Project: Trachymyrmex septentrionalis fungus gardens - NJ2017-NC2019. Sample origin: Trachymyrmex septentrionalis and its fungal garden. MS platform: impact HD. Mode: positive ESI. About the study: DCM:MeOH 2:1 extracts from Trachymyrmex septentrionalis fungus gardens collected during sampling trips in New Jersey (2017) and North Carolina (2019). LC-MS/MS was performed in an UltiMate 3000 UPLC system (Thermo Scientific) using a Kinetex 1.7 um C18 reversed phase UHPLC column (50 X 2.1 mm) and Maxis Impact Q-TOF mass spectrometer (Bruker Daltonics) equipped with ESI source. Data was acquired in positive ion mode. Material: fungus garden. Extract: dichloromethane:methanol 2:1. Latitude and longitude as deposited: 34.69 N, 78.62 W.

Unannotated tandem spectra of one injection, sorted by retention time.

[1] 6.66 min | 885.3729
{"msms": [[885.3721,100.0],[119.0552,77.6],[767.2934,69.5],[807.3246,37.4],[689.2484,36.2],[768.2957,30.4],[649.2117,27.3],[808.3268,20.3],[690.2482,17.1],[377.0462,13.7],[91.0185,13.1],[729.2774,11.8],[495.1253,11.5],[883.5974,10.0],[571.1624,9.1],[650.2194,9.1],[455.0940,9.0],[120.0597,7.5],[809.3271,7.2],[315.1031,5.5],[184.0505,5.3],[496.1245,5.3],[881.5809,5.1],[437.1921,4.9],[575.2659,4.8],[95.0524,4.7],[769.3002,4.6],[731.4706,4.1],[785.4810,4.0],[691.2399,3.7],[882.5859,3.6],[459.2179,3.6],[716.4921,3.6],[515.2382,3.5],[730.2775,3.5],[505.3386,3.4]]}

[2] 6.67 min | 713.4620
{"msms": [[713.4625,100.0],[377.2192,33.9],[545.3384,17.7],[184.0497,14.9],[191.0831,14.9],[546.3466,8.4],[378.2258,6.9],[209.0955,6.5],[359.2107,6.5],[260.2221,6.2],[527.3354,5.3],[710.4667,5.3],[711.4608,4.8],[165.1044,3.9],[159.0949,3.3],[105.0381,3.2],[547.3477,3.0],[119.0611,2.9],[261.2254,2.8],[379.2251,2.7],[711.4016,2.7],[231.1246,2.6],[277.2010,2.6],[265.1999,2.5],[710.6111,2.4],[237.0917,2.3],[532.4719,2.3],[711.6152,2.3],[692.6343,2.2]]}

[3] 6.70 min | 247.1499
{"msms": [[124.0572,100.0],[148.0610,33.8],[125.0612,11.4],[165.0889,11.2],[149.0629,7.0],[107.0285,6.9]]}

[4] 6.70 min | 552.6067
{"msms": [[552.6061,100.0],[296.3180,47.4],[550.6235,15.1],[297.3219,11.9],[534.5943,8.2],[260.2195,4.2],[300.3116,3.7],[535.5975,3.4],[109.0685,2.7],[324.3511,2.6],[268.2842,2.4],[298.3344,2.3],[549.3824,2.2],[301.3164,2.1]]}

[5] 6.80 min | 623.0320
{"msms": [[623.0316,100.0],[540.0040,82.1],[477.9854,30.7],[558.0151,24.5],[475.9892,16.7],[393.9623,16.0],[455.9815,15.1],[415.9658,11.2],[413.9703,10.4],[541.0065,9.7],[331.9434,8.8],[351.9488,6.4],[289.9303,6.2],[457.9783,4.6],[353.9465,3.8]]}

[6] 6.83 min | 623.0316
{"msms": [[623.0316,100.0],[540.0038,82.8],[477.9848,32.2],[558.0153,26.6],[475.9882,17.5],[393.9624,17.3],[455.9817,16.2],[415.9658,11.3],[541.0065,11.0],[413.9698,10.8],[331.9421,9.0],[457.9778,5.6],[289.9293,5.4],[351.9494,5.1],[478.9832,3.9],[353.9471,3.8]]}

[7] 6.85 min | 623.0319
{"msms": [[623.0319,100.0],[540.0034,83.0],[477.9856,31.9],[558.0149,27.8],[475.9896,20.0],[393.9621,16.4],[455.9821,15.5],[415.9665,12.4],[541.0052,9.9],[331.9429,9.8],[413.9702,9.7],[351.9495,7.0],[457.9784,5.9],[289.9288,4.9],[478.9845,4.1],[290.9155,3.6]]}

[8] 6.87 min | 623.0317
{"msms": [[623.0316,100.0],[540.0040,88.8],[477.9852,34.9],[558.0146,27.6],[475.9890,20.1],[393.9623,18.3],[455.9818,16.9],[415.9652,11.9],[413.9696,11.3],[331.9428,10.6],[541.0056,9.9],[351.9499,7.7],[289.9292,5.4],[457.9805,5.2],[353.9467,4.5],[478.9825,4.1],[373.9550,4.0],[125.9620,3.9],[290.9140,3.8],[333.9393,3.8],[269.9217,3.7],[329.9481,3.6],[559.0168,3.6]]}

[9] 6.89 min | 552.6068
{"msms": [[552.6055,100.0],[296.3180,50.7],[550.6263,16.5],[297.3214,12.1],[463.2986,8.3],[534.5959,7.1],[209.0589,5.8],[300.3149,5.5],[365.2581,4.9],[127.0458,3.6],[154.0606,3.2],[535.5983,2.6],[464.3035,2.5],[509.3112,2.3]]}

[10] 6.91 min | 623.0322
{"msms": [[623.0314,100.0],[540.0033,88.4],[477.9855,33.6],[558.0140,29.3],[475.9901,19.7],[393.9626,17.1],[455.9816,16.8],[415.9654,12.5],[413.9698,12.4],[541.0065,11.1],[331.9426,9.7],[351.9500,7.4],[289.9301,6.8],[457.9787,4.9],[353.9461,4.4],[478.9863,4.1],[290.9129,4.1]]}

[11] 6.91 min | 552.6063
{"msms": [[552.6060,100.0],[296.3183,61.7],[550.6266,20.6],[297.3209,11.1],[534.5917,9.1],[300.3144,6.4],[509.3127,5.3],[282.2996,3.3],[535.6003,3.3]]}

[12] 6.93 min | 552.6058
{"msms": [[552.6058,100.0],[296.3194,54.1],[550.6255,21.1],[297.3218,9.8],[300.3123,9.2],[534.6006,8.9],[535.5952,4.0],[509.3098,3.9],[283.2465,2.5],[221.0962,2.4],[301.3164,2.4],[268.2846,2.3]]}

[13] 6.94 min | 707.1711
{"msms": [[707.1697,100.0],[357.0601,20.9],[356.0587,14.9],[355.0607,13.8],[299.0494,9.9],[361.0174,9.1],[301.0460,8.3],[284.9967,7.9],[705.5032,7.2],[359.0199,6.5],[223.0442,5.5],[300.0479,5.4],[286.9956,5.3],[360.0199,5.1],[373.0908,5.1],[372.0916,4.9],[358.0578,4.8],[224.0417,4.2],[225.0360,3.9],[184.0536,3.7],[371.0898,3.7],[431.0891,3.6],[281.0373,3.0],[704.5040,2.9],[207.0777,2.8],[341.0070,2.5],[73.0093,2.4],[374.0844,2.4],[227.1122,2.4],[342.0055,2.2],[447.1081,2.2],[703.4783,2.2],[167.0290,2.1],[109.0691,2.1],[607.3914,2.1],[527.3334,2.0]]}

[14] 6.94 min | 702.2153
{"msms": [[355.0592,100.0],[223.0451,51.7],[299.0487,49.2],[359.0183,45.1],[356.0606,32.2],[371.0917,25.2],[284.9979,23.6],[429.0817,15.6],[225.0233,15.3],[357.0604,15.3],[300.0510,14.2],[341.0067,13.7],[297.0679,13.4],[73.0086,12.0],[285.9998,10.7],[281.0365,10.5],[372.0938,10.0],[184.0510,9.4],[167.0315,9.4],[360.0201,9.0],[431.0770,8.9],[430.0866,8.3],[373.0847,7.9],[224.0473,7.8],[361.0125,7.6],[149.0189,7.3],[301.0461,6.8],[91.0228,6.3],[445.1160,5.0],[358.0564,4.4],[540.4575,4.4],[447.1158,4.4]]}

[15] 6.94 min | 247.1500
{"msms": [[124.0574,100.0],[148.0600,28.3],[165.0890,12.1],[125.0603,5.0],[107.0296,4.7]]}

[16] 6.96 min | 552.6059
{"msms": [[552.6061,100.0],[296.3177,45.9],[550.6273,16.3],[297.3208,12.5],[534.5938,6.8],[300.3126,6.8],[535.5983,3.1],[509.3121,3.0],[282.3000,2.5],[549.4360,2.4],[510.3165,2.1]]}

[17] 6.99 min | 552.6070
{"msms": [[552.6056,100.0],[296.3177,56.7],[550.6294,17.8],[297.3207,10.1],[534.5949,7.6],[300.3114,5.2],[549.4465,3.9],[535.5953,3.5],[282.3009,3.0]]}

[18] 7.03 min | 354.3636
{"msms": [[354.3622,100.0],[284.2806,47.7],[285.2839,13.5],[102.0588,3.3],[352.3458,2.3]]}

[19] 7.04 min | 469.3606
{"msms": [[469.3602,100.0],[467.3421,12.8],[237.0905,7.8],[429.3104,6.0],[283.2492,3.9],[212.2211,3.7],[95.0501,3.2]]}

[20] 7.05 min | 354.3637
{"msms": [[354.3623,100.0],[284.2815,42.8],[285.2839,7.9],[88.0397,2.7],[172.1470,2.6],[102.0616,2.5],[158.1266,1.9]]}

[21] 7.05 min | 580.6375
{"msms": [[580.6373,100.0],[578.6587,29.6],[296.3189,18.6],[324.3541,16.9],[562.6324,10.1],[352.3842,8.7],[325.3526,8.0],[563.6315,7.7],[268.2840,6.5],[297.3194,5.4],[578.4436,4.5],[577.3208,3.9],[282.2984,2.5],[109.0694,2.3],[577.4567,2.2],[578.5176,2.0],[290.2328,2.0],[300.3115,1.9],[577.3980,1.9],[131.0544,1.9],[165.0639,1.8],[536.2767,1.8],[213.1060,1.7],[535.2716,1.6],[284.2477,1.6],[255.1934,1.5]]}

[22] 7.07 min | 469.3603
{"msms": [[469.3613,100.0],[467.3585,7.9],[123.0850,5.9],[467.4998,5.2],[109.0687,3.6],[281.0839,3.5],[161.1099,3.4],[467.2552,3.4]]}

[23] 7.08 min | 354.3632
{"msms": [[354.3625,100.0],[284.2812,47.7],[285.2876,6.5]]}

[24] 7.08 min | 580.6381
{"msms": [[580.6371,100.0],[578.6586,21.5],[324.3500,19.4],[296.3156,14.8],[352.3837,10.1],[297.3207,8.1],[562.6251,6.4],[578.4336,5.9],[563.6255,5.0],[268.2856,4.8],[325.3490,4.2],[577.3096,4.1],[300.3132,3.1],[577.4281,3.0],[535.2695,2.8],[577.4724,2.7],[578.3147,2.6],[133.0718,2.4],[145.0737,2.3],[272.2764,2.1],[175.0874,2.1],[536.2667,2.0],[328.3482,2.0],[93.0350,1.9],[578.3851,1.6],[564.5688,1.5],[172.1118,1.5],[269.2841,1.5]]}

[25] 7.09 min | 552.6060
{"msms": [[552.6056,100.0],[296.3182,62.3],[550.6270,23.1],[297.3213,15.8],[534.5969,8.0],[300.3128,5.9],[535.6023,3.5],[549.4474,2.9]]}

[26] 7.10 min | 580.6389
{"msms": [[580.6390,100.0],[578.6589,16.4],[296.3185,16.2],[324.3512,14.6],[268.2838,7.8],[297.3213,6.1],[352.3807,4.3],[325.3523,3.5],[562.6260,3.2],[536.2681,2.8],[578.4312,2.8],[300.3074,2.7],[338.3699,2.5],[535.2678,2.5],[353.3870,2.3],[563.6296,2.3],[577.3923,2.0],[577.4455,2.0],[124.0479,1.9],[149.1098,1.8],[283.2626,1.8],[411.3632,1.6],[95.0503,1.4],[558.0082,1.4],[209.0943,1.3],[208.1872,1.2],[311.2937,1.2],[578.3163,1.2],[107.0518,1.2],[283.3102,1.2]]}

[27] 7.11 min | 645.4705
{"msms": [[645.4681,100.0],[515.3300,69.2],[643.4576,53.0],[235.1121,33.4],[177.0323,31.0],[331.2114,27.6],[501.3129,25.3],[516.3344,23.4],[221.0965,23.1],[643.5356,20.1],[335.2096,19.4],[319.2145,18.7],[337.2286,17.1],[207.0777,16.0],[391.2387,14.5],[233.0970,14.2],[403.2389,13.8],[642.4698,13.3],[191.0811,13.0],[209.0964,13.0],[517.3403,13.0],[109.0675,12.4],[543.3583,12.3],[391.2073,11.8],[195.0771,11.7],[247.1484,11.7],[389.2194,11.0],[331.1761,10.9],[345.2255,10.7],[375.2452,10.4],[375.2043,9.9],[627.5544,9.6],[303.1779,9.3],[305.1241,8.9],[334.1980,8.9],[502.3237,8.8]]}

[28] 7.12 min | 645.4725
{"msms": [[645.4664,100.0],[515.3303,85.5],[643.4575,59.4],[331.2159,47.0],[501.3112,42.2],[235.1138,37.0],[389.2205,29.5],[207.0797,26.1],[335.2067,25.4],[177.0323,24.0],[516.3322,21.9],[277.1294,21.7],[347.2115,21.0],[337.2261,20.4],[391.2012,19.2],[303.1796,18.9],[95.0524,18.6],[349.2261,17.2],[642.4396,16.9],[221.0952,16.7],[403.2380,15.9],[179.0469,15.8],[332.2145,15.6],[627.4606,15.5],[209.0934,14.9],[319.1421,14.2],[628.4572,13.9],[317.1944,12.5],[275.1474,11.9],[109.0687,11.2],[502.3193,10.7],[248.1150,10.5],[263.1586,10.1],[251.1086,10.0],[417.2605,9.3],[165.0631,9.1]]}

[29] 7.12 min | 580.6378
{"msms": [[580.6375,100.0],[578.6599,23.4],[296.3184,22.9],[324.3509,12.9],[268.2830,10.9],[563.6288,6.5],[352.3874,6.0],[325.3521,5.7],[562.6331,5.7],[297.3220,5.2],[353.3882,3.9],[577.4254,3.7],[95.0526,3.0],[577.3812,2.9],[578.4404,2.8],[577.3248,2.2],[147.0903,2.0],[328.3501,1.9],[578.5260,1.9],[161.1071,1.8],[411.3507,1.8],[135.0885,1.8],[311.2832,1.8],[535.2714,1.8],[326.3621,1.8],[300.3143,1.7],[166.1001,1.6],[578.3174,1.6],[310.3314,1.5],[123.0546,1.5]]}

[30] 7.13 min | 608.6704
{"msms": [[608.6698,100.0],[296.3182,23.2],[352.3853,19.2],[353.3885,7.8],[590.6607,5.8],[297.3204,5.0],[606.4368,4.2],[606.4688,3.9],[109.0696,3.6],[591.6638,3.5],[147.0901,3.3],[605.4141,3.0],[300.3133,2.7],[355.0578,2.6],[606.6456,2.6],[605.3652,2.6],[277.2050,2.6],[406.3089,2.5],[313.2622,2.3],[327.3255,2.3],[91.0217,2.2],[107.0524,2.2],[138.0633,1.9],[605.5135,1.9],[237.0882,1.8],[310.2989,1.7],[223.0427,1.6],[324.3541,1.6],[384.2377,1.6],[292.2513,1.6],[311.1844,1.6],[350.2929,1.6],[282.2874,1.6],[157.0753,1.5],[69.0312,1.5]]}

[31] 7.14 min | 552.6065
{"msms": [[552.6061,100.0],[296.3185,67.8],[550.6273,23.2],[297.3232,13.8],[534.5973,9.4],[300.3158,5.1],[549.4489,2.8]]}

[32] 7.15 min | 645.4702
{"msms": [[645.4678,100.0],[501.3136,75.0],[515.3305,68.1],[643.4465,50.2],[331.2132,50.0],[335.2070,40.6],[177.0305,37.4],[319.2139,34.0],[193.0632,23.3],[207.0797,22.8],[627.4632,20.6],[235.1121,19.0],[191.0822,17.2],[303.1833,16.6],[391.2408,15.6],[313.2602,15.5],[502.3236,14.9],[375.2019,14.8],[149.0667,14.1],[322.2633,14.1],[333.1897,13.5],[289.1618,12.8],[516.3337,12.5],[319.1376,11.7],[221.0981,11.4],[209.0923,11.1],[642.4898,10.4],[338.2272,10.3],[516.4099,10.1],[336.2100,10.0],[347.2098,9.8],[314.2655,9.6],[349.2270,9.4],[643.5720,9.4],[275.1492,9.2],[333.2308,9.2]]}

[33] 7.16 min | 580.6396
{"msms": [[580.6383,100.0],[578.6605,19.2],[324.3504,17.2],[296.3176,16.3],[562.6262,8.3],[352.3838,5.9],[297.3206,5.8],[325.3539,4.4],[353.3891,4.2],[268.2844,3.7],[578.4418,3.0],[300.3135,2.9],[577.3998,2.9],[328.3469,2.6],[563.6349,2.5],[558.0075,2.4],[578.5241,2.2],[311.2809,2.1],[578.5903,2.0],[209.0570,1.9],[577.3191,1.8],[491.3296,1.6],[105.0368,1.6],[175.1202,1.6],[326.3607,1.6],[95.0496,1.5],[282.2971,1.4],[578.3744,1.4],[423.3520,1.3]]}

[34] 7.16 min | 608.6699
{"msms": [[608.6700,100.0],[296.3202,22.5],[352.3840,16.0],[590.6580,5.7],[606.4508,5.0],[327.3303,4.4],[353.3867,3.9],[367.3191,3.6],[297.3234,3.5],[605.4310,3.1],[274.2418,2.9],[591.6592,2.9],[257.2105,2.7],[292.2478,2.6],[149.0693,2.5],[300.3091,2.4],[313.2631,2.4],[605.4732,2.3],[606.5328,2.2],[338.3643,2.2],[277.2014,2.1],[300.2789,2.1],[606.6882,2.0],[310.2961,1.9],[606.6465,1.9],[279.2188,1.9],[351.3241,1.9],[135.0873,1.8],[138.1064,1.8],[328.3270,1.7],[159.0933,1.6],[161.1095,1.6],[324.3525,1.5],[267.1122,1.5],[275.2234,1.5],[245.2088,1.5]]}

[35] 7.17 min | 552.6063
{"msms": [[552.6070,100.0],[296.3187,57.3],[550.6287,19.5],[297.3214,18.8],[534.5944,9.2],[300.3130,9.1],[535.5994,4.2]]}

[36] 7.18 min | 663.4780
{"msms": [[661.4682,100.0],[563.3909,90.9],[663.4786,44.5],[507.3625,33.8],[177.0316,30.3],[564.3957,29.8],[251.1078,22.0],[489.3510,19.9],[495.2589,18.0],[439.1955,14.9],[607.3850,14.7],[551.3265,13.5],[307.1375,13.3],[407.2679,13.2],[660.4883,12.5],[491.3668,12.3],[508.3658,11.1],[211.0383,10.4],[193.1010,10.2],[490.3517,9.2],[565.4021,8.9],[496.2681,7.7],[198.0282,7.2],[179.0800,7.0],[546.3849,7.0],[313.2593,7.0],[551.3877,7.0],[545.3487,6.9],[209.0927,6.8],[384.2445,6.8],[552.3218,6.6],[405.2151,6.2],[291.1758,6.1],[351.2441,6.1],[223.1113,5.9],[608.4022,5.9]]}

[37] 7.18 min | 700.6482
{"msms": [[282.2652,100.0],[682.6335,92.8],[264.2519,61.9],[300.2772,41.1],[683.6371,39.0],[283.2706,32.0],[664.6280,31.6],[265.2385,24.8],[684.6492,21.0],[252.2536,20.2],[184.0498,20.1],[700.6436,16.2],[355.0593,13.8],[698.5458,11.7],[119.0533,11.5],[665.6290,11.5],[646.6169,10.7],[301.2792,10.1],[95.0525,9.9],[253.2541,9.7],[223.0426,9.6],[698.4965,9.5],[697.5208,9.2],[359.0203,9.1],[318.2945,8.6],[647.6187,7.9],[209.0968,7.9],[697.4676,7.6],[299.0493,7.6],[121.0715,7.2],[254.2639,7.2],[109.0702,7.0],[266.2477,6.7],[517.3909,6.4],[133.0754,6.3],[545.3801,6.3]]}

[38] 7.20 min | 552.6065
{"msms": [[552.6059,100.0],[296.3185,48.9],[550.6245,22.5],[297.3226,13.7],[534.5948,6.9],[497.2766,5.3],[300.3140,5.0],[535.5979,2.9],[282.2981,2.7],[268.2866,2.0]]}

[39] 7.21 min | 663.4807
{"msms": [[563.3910,100.0],[661.4645,55.3],[507.3585,36.5],[663.4805,35.6],[564.3956,32.7],[495.2640,21.0],[407.2713,18.7],[307.1378,16.6],[177.0302,12.7],[551.3297,12.4],[508.3639,10.1],[545.3796,9.7],[489.3534,9.6],[251.1098,9.6],[211.0388,9.2],[207.0803,8.9],[352.3821,8.9],[552.3251,8.5],[660.4910,8.4],[496.2598,7.8],[95.0504,7.6],[405.2185,7.3],[223.1102,7.2],[467.3669,7.2],[198.0287,7.1],[357.1978,7.1],[491.3681,7.0],[291.1800,6.2],[660.5344,6.1],[561.3694,5.7],[339.1861,5.5],[394.2713,5.3],[607.3950,4.9],[209.0934,4.8],[145.0073,4.8],[351.2005,4.8]]}

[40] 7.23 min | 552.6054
{"msms": [[552.6051,100.0],[296.3181,52.9],[550.6268,19.7],[297.3227,9.8],[497.2769,9.5],[534.5958,7.3],[300.3124,5.3],[498.2843,3.2],[535.6017,2.7],[282.3007,2.6]]}
